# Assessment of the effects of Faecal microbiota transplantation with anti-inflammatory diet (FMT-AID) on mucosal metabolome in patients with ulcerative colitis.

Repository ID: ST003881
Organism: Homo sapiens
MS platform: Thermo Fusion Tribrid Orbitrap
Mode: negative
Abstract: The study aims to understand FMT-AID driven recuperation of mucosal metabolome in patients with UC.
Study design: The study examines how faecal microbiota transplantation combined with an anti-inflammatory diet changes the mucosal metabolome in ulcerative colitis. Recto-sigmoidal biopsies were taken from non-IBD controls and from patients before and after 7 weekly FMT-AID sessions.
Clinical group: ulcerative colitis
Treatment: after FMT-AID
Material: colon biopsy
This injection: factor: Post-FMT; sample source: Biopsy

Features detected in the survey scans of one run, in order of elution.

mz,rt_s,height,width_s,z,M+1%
423.0548,60,7.0e4,16,-,-
459.0678,60,4.0e4,39,-,-
415.0414,60,3.6e4,25,-,-
190.9730,60,3.1e4,28,-,-
318.0944,60,2.4e4,9,-,-
259.0358,60,2.2e4,18,-,-
118.9483,60,1.8e4,21,-,-
80.9828,60,1.5e4,21,-,-
71.0137,61,9.8e4,11,-,-
247.0937,61,7.0e4,7,-,-
257.8793,61,7.0e4,11,-,-
173.0568,61,6.6e4,7,-,-
371.0152,61,5.9e4,26,-,-
258.9744,61,5.0e4,23,-,-
343.0523,61,5.0e4,11,-,-
199.9693,61,4.6e4,32,-,-
290.0883,61,3.9e4,14,-,-
152.9958,61,3.4e4,30,-,-
221.9025,61,3.1e4,12,-,-
177.0405,61,3.1e4,21,-,-
326.0651,61,2.9e4,16,-,-
214.9964,61,2.8e4,11,-,-
232.9396,61,2.7e4,9,-,-
230.0153,61,2.0e4,19,-,-
80.9760,61,1.8e4,26,-,-
294.0291,61,1.5e4,58,-,-
278.1247,63,1.0e5,5,-,-
116.0352,63,1.0e5,9,-,-
174.0408,63,9.8e4,9,-,-
173.5382,63,7.1e4,9,-,-
376.1014,63,7.0e4,11,-,-
228.0104,63,5.7e4,7,-,-
91.0285,63,4.9e4,23,-,-
411.0175,63,4.5e4,46,-,-
211.0014,63,4.4e4,25,-,-
259.8763,63,4.0e4,11,-,-
89.0150,63,3.8e4,7,-,-
292.0676,63,3.2e4,11,-,-
243.0276,63,2.9e4,35,-,-
297.0764,63,2.6e4,21,-,-
